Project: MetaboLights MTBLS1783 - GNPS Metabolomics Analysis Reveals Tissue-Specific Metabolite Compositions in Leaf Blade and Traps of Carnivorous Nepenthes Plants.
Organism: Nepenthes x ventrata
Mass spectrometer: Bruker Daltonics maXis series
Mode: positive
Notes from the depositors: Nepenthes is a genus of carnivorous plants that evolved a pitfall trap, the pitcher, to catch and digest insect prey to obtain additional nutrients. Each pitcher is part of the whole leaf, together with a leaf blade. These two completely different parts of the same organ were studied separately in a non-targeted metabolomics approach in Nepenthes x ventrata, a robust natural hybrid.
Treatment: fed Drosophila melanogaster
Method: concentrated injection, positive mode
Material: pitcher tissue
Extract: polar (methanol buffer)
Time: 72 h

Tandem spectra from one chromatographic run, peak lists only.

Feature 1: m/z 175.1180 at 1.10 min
60.056 364 | 70.064 1000 | 72.085 141 | 130.095 247

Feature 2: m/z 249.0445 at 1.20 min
73.030 107 | 82.997 447 | 101.008 583 | 102.011 132 | 103.007 141 | 105.003 156 | 111.004 245 | 112.005 114 | 113.007 458 | 114.009 105 | 114.997 105 | 119.020 196 | 123.001 123 | 129.003 976 | 129.886 150 | 130.005 94 | 137.027 127 | 141.032 100 | 143.018 774 | 147.014 1000 | 149.013 295 | 153.004 107 | 155.020 353 | 161.029 379 | 163.031 125 | 165.026 250 | 168.019 112 | 171.016 219 | 177.022 138 | 189.027 565 | 190.023 181 | 191.035 118 | 201.033 107 | 204.034 105 | 213.052 100 | 231.038 243

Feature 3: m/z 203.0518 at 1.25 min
70.067 37 | 70.998 43 | 71.070 51 | 82.995 47 | 89.007 29 | 111.001 36 | 117.982 31 | 120.021 24 | 143.018 129 | 143.130 15 | 145.018 36 | 149.032 25 | 160.950 14 | 161.028 63 | 162.030 50 | 179.043 14 | 192.039 36 | 203.052 1000

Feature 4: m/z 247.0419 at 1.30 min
54.035 54 | 58.083 78 | 74.073 107 | 82.999 109 | 101.006 76 | 103.012 91 | 109.036 76 | 111.005 83 | 118.083 70 | 120.019 61 | 123.029 70 | 129.005 111 | 131.080 89 | 137.030 157 | 138.009 96 | 141.042 63 | 143.017 155 | 147.012 190 | 155.018 92 | 156.022 61 | 161.029 54 | 161.061 72 | 165.023 100 | 167.017 52 | 167.057 50 | 171.015 89 | 173.034 85 | 177.023 70 | 183.012 67 | 187.025 70 | 189.023 98 | 203.039 83 | 229.032 153 | 230.037 61 | 231.040 128 | 247.044 1000

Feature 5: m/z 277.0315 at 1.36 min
62.980 500 | 71.012 513 | 74.951 419 | 84.045 567 | 84.080 446 | 94.994 324 | 111.008 513 | 117.058 500 | 119.020 1000 | 124.037 500 | 129.986 432 | 130.050 635 | 130.087 811 | 137.991 851 | 149.988 540 | 158.997 622 | 159.012 554 | 167.012 446 | 173.959 338 | 174.034 487 | 175.059 392 | 177.021 608 | 180.906 459 | 181.052 392 | 181.092 405 | 186.029 338 | 219.039 649 | 250.042 405

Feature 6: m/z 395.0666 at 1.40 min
48.054 157 | 48.897 135 | 82.998 305 | 84.996 132 | 101.009 389 | 102.019 149 | 109.012 141 | 111.001 316 | 113.008 338 | 123.003 230 | 127.006 141 | 127.027 200 | 131.019 227 | 141.021 205 | 141.038 406 | 143.018 319 | 145.035 268 | 147.046 149 | 155.019 465 | 157.988 151 | 167.018 222 | 169.035 195 | 172.014 203 | 172.054 197 | 181.035 168 | 187.045 159 | 195.018 203 | 203.039 176 | 231.061 157 | 257.016 143 | 275.025 1000 | 276.025 154 | 277.018 214 | 287.026 505 | 289.080 165 | 305.036 178

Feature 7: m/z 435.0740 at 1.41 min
98.032 72 | 102.025 101 | 127.038 83 | 127.890 55 | 142.022 127 | 144.018 57 | 174.973 107 | 179.043 79 | 181.990 77 | 185.029 79 | 198.982 112 | 214.014 77 | 219.990 81 | 221.112 57 | 245.057 79 | 254.937 79 | 255.950 55 | 265.078 123 | 266.986 81 | 268.975 57 | 273.077 136 | 278.955 72 | 285.058 64 | 292.978 64 | 302.009 77 | 303.065 75 | 308.785 72 | 310.961 68 | 314.973 50 | 315.032 55 | 325.050 99 | 327.085 61 | 345.049 55 | 375.053 162 | 417.065 53 | 435.075 1000

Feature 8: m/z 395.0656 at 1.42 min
56.920 119 | 82.997 190 | 94.997 481 | 101.006 326 | 113.008 278 | 119.017 297 | 127.023 276 | 131.019 159 | 137.021 299 | 141.003 146 | 141.039 138 | 143.019 153 | 144.026 132 | 145.035 251 | 152.035 128 | 153.014 165 | 155.019 368 | 159.050 153 | 169.035 776 | 170.037 203 | 171.042 123 | 181.036 236 | 185.028 123 | 187.045 519 | 189.062 123 | 195.015 211 | 200.047 193 | 202.027 215 | 213.023 163 | 275.024 1000 | 276.023 268 | 277.018 197 | 287.025 249 | 293.040 151 | 378.061 123 | 395.066 121

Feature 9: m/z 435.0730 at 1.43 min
61.028 58 | 85.028 78 | 97.027 71 | 116.020 101 | 123.922 154 | 139.028 124 | 149.026 101 | 155.019 65 | 168.973 115 | 182.968 65 | 183.047 78 | 185.029 60 | 198.990 99 | 200.011 113 | 222.082 90 | 229.031 154 | 231.035 71 | 247.051 83 | 254.939 55 | 256.955 101 | 259.929 53 | 263.012 92 | 264.003 65 | 265.964 83 | 285.055 78 | 287.003 81 | 301.029 71 | 306.073 58 | 320.965 106 | 338.062 55 | 338.990 48 | 375.043 69 | 435.072 1000

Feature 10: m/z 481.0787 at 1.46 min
98.058 57 | 98.982 59 | 138.962 86 | 141.959 80 | 142.948 71 | 143.017 66 | 162.964 130 | 180.973 925 | 181.979 244 | 182.968 68 | 185.002 100 | 188.813 52 | 198.985 586 | 199.998 50 | 200.982 169 | 203.041 73 | 210.987 226 | 214.967 75 | 215.988 80 | 217.000 73 | 223.912 87 | 228.994 73 | 240.997 226 | 241.994 70 | 274.977 50 | 281.040 55 | 301.016 1000 | 302.016 221 | 303.009 57 | 303.046 53 | 320.037 86 | 335.862 71 | 341.999 57 | 367.873 78 | 398.022 73 | 400.992 68

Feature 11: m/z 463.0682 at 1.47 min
69.033 95 | 102.056 81 | 109.026 107 | 120.063 97 | 140.014 131 | 143.019 107 | 150.070 74 | 163.997 81 | 166.032 131 | 170.986 83 | 180.973 1000 | 181.975 116 | 182.971 88 | 185.030 74 | 190.994 128 | 192.975 95 | 194.986 90 | 198.984 387 | 199.998 119 | 211.023 104 | 216.994 76 | 217.169 76 | 222.987 138 | 225.004 76 | 240.996 340 | 245.055 145 | 246.991 133 | 271.913 100 | 275.060 83 | 283.007 183 | 292.005 88 | 301.018 463 | 343.026 116 | 344.036 76 | 345.025 76 | 367.138 78

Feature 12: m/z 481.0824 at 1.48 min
74.062 85 | 128.044 73 | 129.001 62 | 138.967 66 | 148.048 64 | 148.958 88 | 155.027 61 | 173.110 52 | 180.975 1000 | 181.977 319 | 182.971 277 | 192.974 178 | 198.986 563 | 199.984 55 | 201.008 52 | 210.987 230 | 211.988 80 | 214.982 57 | 216.975 71 | 216.996 59 | 218.959 64 | 228.998 55 | 230.003 57 | 240.946 62 | 283.961 61 | 293.893 68 | 301.016 972 | 302.019 107 | 303.013 114 | 310.005 88 | 318.905 59 | 319.036 76 | 386.438 66 | 398.921 62 | 402.035 54 | 410.988 68

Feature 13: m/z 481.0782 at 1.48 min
123.057 46 | 148.058 40 | 148.956 56 | 149.956 43 | 155.044 44 | 161.029 66 | 176.969 41 | 180.974 1000 | 181.977 30 | 182.019 58 | 182.989 47 | 188.979 39 | 190.972 41 | 191.039 32 | 198.984 332 | 199.980 43 | 210.984 102 | 211.984 52 | 212.033 73 | 247.011 47 | 254.993 46 | 265.074 73 | 267.102 50 | 301.016 865 | 302.019 226 | 303.008 35 | 319.027 91 | 319.962 47 | 321.029 58 | 335.003 46 | 418.926 55 | 439.124 55

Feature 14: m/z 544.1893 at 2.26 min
86.096 362 | 132.101 1000 | 133.051 37 | 133.106 57 | 157.012 43 | 163.001 40 | 163.069 44 | 167.016 34 | 173.021 32 | 193.034 48 | 213.903 30 | 218.961 48 | 259.981 35 | 263.075 46 | 303.035 43 | 327.033 39 | 349.079 33 | 359.058 55 | 377.074 149 | 391.075 31 | 395.083 31 | 413.093 63 | 457.152 38

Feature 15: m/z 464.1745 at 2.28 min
69.083 40 | 86.097 355 | 119.025 43 | 132.101 1000 | 132.118 130 | 133.104 90 | 155.017 37 | 171.030 37 | 224.094 30 | 259.039 36

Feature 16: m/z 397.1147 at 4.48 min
88.040 118 | 177.089 49 | 189.054 1000 | 190.059 199 | 217.051 339 | 235.060 134 | 319.123 62

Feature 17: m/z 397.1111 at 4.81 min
85.027 51 | 97.031 43 | 99.042 40 | 107.047 55 | 135.082 44 | 151.037 205 | 155.061 38 | 161.060 37 | 162.064 42 | 163.038 37 | 169.053 49 | 190.063 113 | 191.070 65 | 193.054 61 | 193.087 40 | 217.046 110 | 219.075 37 | 222.018 50 | 233.083 34 | 235.060 1000 | 236.065 133 | 237.061 37 | 244.965 34 | 263.062 47 | 379.009 49 | 395.133 97

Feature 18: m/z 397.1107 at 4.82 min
56.986 37 | 67.054 30 | 111.006 34 | 121.066 37 | 144.905 40 | 145.062 40 | 151.040 202 | 190.061 59 | 191.071 112 | 193.047 35 | 233.199 36 | 235.060 1000 | 236.061 143 | 237.064 67

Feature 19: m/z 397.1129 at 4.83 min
85.033 30 | 135.099 33 | 151.039 155 | 161.061 44 | 190.064 108 | 191.068 37 | 193.050 77 | 201.054 54 | 217.049 68 | 235.059 1000 | 235.974 36 | 236.063 129 | 237.066 30 | 395.131 55

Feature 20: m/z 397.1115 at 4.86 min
151.038 110 | 161.058 32 | 190.061 58 | 191.070 63 | 193.049 52 | 235.061 1000 | 236.064 182

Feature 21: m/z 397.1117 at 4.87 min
67.054 33 | 85.026 48 | 87.918 33 | 121.062 34 | 125.057 37 | 127.037 31 | 135.077 43 | 151.041 156 | 151.080 46 | 161.059 83 | 163.074 63 | 190.065 42 | 191.073 116 | 193.048 30 | 217.049 61 | 218.052 33 | 235.060 1000 | 236.062 66 | 277.067 32

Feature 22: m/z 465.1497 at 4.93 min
48.038 127 | 96.054 98 | 121.028 80 | 123.042 69 | 151.038 1000 | 163.078 74 | 167.037 100 | 193.048 49 | 197.062 91 | 287.059 116 | 288.058 125 | 303.085 772 | 303.126 83 | 353.927 78 | 371.901 76 | 463.080 69 | 463.218 49

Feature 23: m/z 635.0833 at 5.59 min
123.040 50 | 178.978 79 | 194.977 77 | 206.968 79 | 210.966 46 | 212.969 50 | 213.976 49 | 222.964 57 | 223.974 49 | 279.093 49 | 281.959 53 | 298.997 45 | 299.994 56 | 301.985 49 | 308.985 49 | 314.997 154 | 317.008 88 | 326.991 62 | 330.997 60 | 342.984 113 | 343.007 48 | 343.997 1000 | 345.007 450 | 346.004 90 | 347.041 65 | 350.007 56 | 362.009 46 | 363.013 132 | 481.037 46 | 482.030 137 | 483.037 136 | 484.075 48 | 497.053 141 | 500.034 96 | 500.099 46 | 507.040 48

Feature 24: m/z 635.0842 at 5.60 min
123.042 164 | 205.979 87 | 209.957 84 | 210.964 109 | 222.966 130 | 224.777 93 | 232.965 93 | 233.982 132 | 274.999 84 | 289.032 100 | 301.990 139 | 302.018 82 | 310.998 82 | 314.994 134 | 315.995 80 | 317.010 187 | 319.012 80 | 326.993 187 | 330.986 121 | 333.011 80 | 340.971 87 | 343.000 89 | 343.998 1000 | 345.003 750 | 346.008 141 | 346.998 130 | 354.990 109 | 362.014 87 | 363.007 80 | 375.007 171 | 482.027 287 | 483.039 389 | 484.036 87 | 494.083 100 | 497.042 87 | 500.048 207

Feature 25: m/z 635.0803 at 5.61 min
123.043 241 | 149.022 106 | 194.974 85 | 204.964 116 | 210.969 148 | 212.989 193 | 214.986 83 | 221.971 85 | 224.989 89 | 237.993 96 | 257.953 79 | 261.020 79 | 299.988 81 | 314.992 77 | 316.000 235 | 319.013 119 | 326.996 200 | 342.868 87 | 343.008 79 | 343.996 975 | 344.724 173 | 345.002 1000 | 346.007 166 | 347.010 98 | 362.011 102 | 363.012 171 | 369.841 81 | 388.851 81 | 464.014 110 | 482.028 208 | 483.035 303 | 484.039 112 | 497.048 191 | 498.038 83 | 500.042 227 | 635.087 154

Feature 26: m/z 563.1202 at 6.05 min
66.004 136 | 73.031 51 | 123.044 310 | 147.042 169 | 153.018 90 | 161.024 128 | 162.063 64 | 163.040 205 | 164.044 56 | 187.035 74 | 189.053 144 | 207.030 51 | 207.067 287 | 213.060 123 | 217.052 182 | 219.062 69 | 229.057 108 | 231.027 72 | 241.048 92 | 247.004 82 | 247.060 103 | 248.066 100 | 253.049 156 | 259.060 1000 | 260.066 336 | 271.059 395 | 271.091 138 | 272.038 62 | 273.086 59 | 283.059 141 | 383.074 67 | 393.095 872 | 394.102 59 | 545.125 82 | 563.120 364

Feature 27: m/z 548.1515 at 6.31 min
69.033 158 | 85.028 248 | 97.029 93 | 127.063 97 | 140.023 117 | 140.989 88 | 143.003 65 | 145.049 156 | 158.999 126 | 159.023 120 | 161.011 72 | 164.985 81 | 181.046 95 | 182.065 77 | 182.995 63 | 190.065 97 | 192.073 113 | 219.021 74 | 221.032 68 | 227.007 126 | 228.011 72 | 229.015 273 | 247.026 65 | 251.020 90 | 265.040 61 | 277.070 156 | 283.045 102 | 291.069 72 | 295.032 77 | 300.051 97 | 372.097 1000 | 373.068 162 | 373.097 309 | 390.075 63 | 391.069 160 | 409.079 210

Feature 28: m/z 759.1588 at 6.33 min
149.099 75 | 198.970 104 | 244.989 101 | 260.987 174 | 261.988 84 | 262.999 204 | 272.996 138 | 275.970 80 | 276.984 93 | 278.992 162 | 279.992 87 | 281.009 101 | 301.006 81 | 302.994 764 | 304.003 108 | 305.008 249 | 313.010 92 | 329.015 153 | 339.012 75 | 341.013 539 | 342.015 194 | 377.036 89 | 405.051 102 | 406.047 89 | 407.042 1000 | 408.047 306 | 409.047 149 | 417.044 189 | 435.048 384 | 436.055 122 | 437.055 95 | 569.098 129 | 597.110 525 | 598.101 134 | 599.120 98 | 759.162 266

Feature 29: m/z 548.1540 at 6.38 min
84.042 70 | 85.025 48 | 97.029 101 | 98.977 42 | 99.049 76 | 109.032 43 | 124.988 48 | 127.038 52 | 139.037 78 | 143.000 120 | 145.051 169 | 169.025 63 | 182.996 63 | 189.006 49 | 190.054 50 | 191.072 116 | 203.069 57 | 228.010 50 | 229.020 339 | 230.022 63 | 233.013 48 | 246.021 52 | 247.027 95 | 263.019 66 | 265.039 49 | 277.062 126 | 278.059 91 | 291.071 69 | 301.039 95 | 355.049 59 | 372.096 1000 | 373.098 240 | 391.071 105 | 402.060 50 | 402.883 63 | 417.084 64

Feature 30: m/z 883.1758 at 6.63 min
66.019 80 | 123.044 302 | 137.026 57 | 147.043 65 | 151.039 138 | 153.018 1000 | 154.021 96 | 179.032 92 | 219.063 45 | 247.062 65 | 254.160 47 | 258.942 50 | 259.062 208 | 271.058 331 | 273.066 71 | 283.059 139 | 287.054 344 | 288.059 85 | 291.082 60 | 292.055 44 | 299.052 47 | 365.103 48 | 393.085 86 | 409.094 88 | 410.097 91 | 411.111 70 | 412.117 57 | 441.094 48 | 443.083 93 | 563.123 106 | 564.127 48 | 579.100 71 | 582.097 55 | 643.153 52 | 803.142 47 | 883.167 49
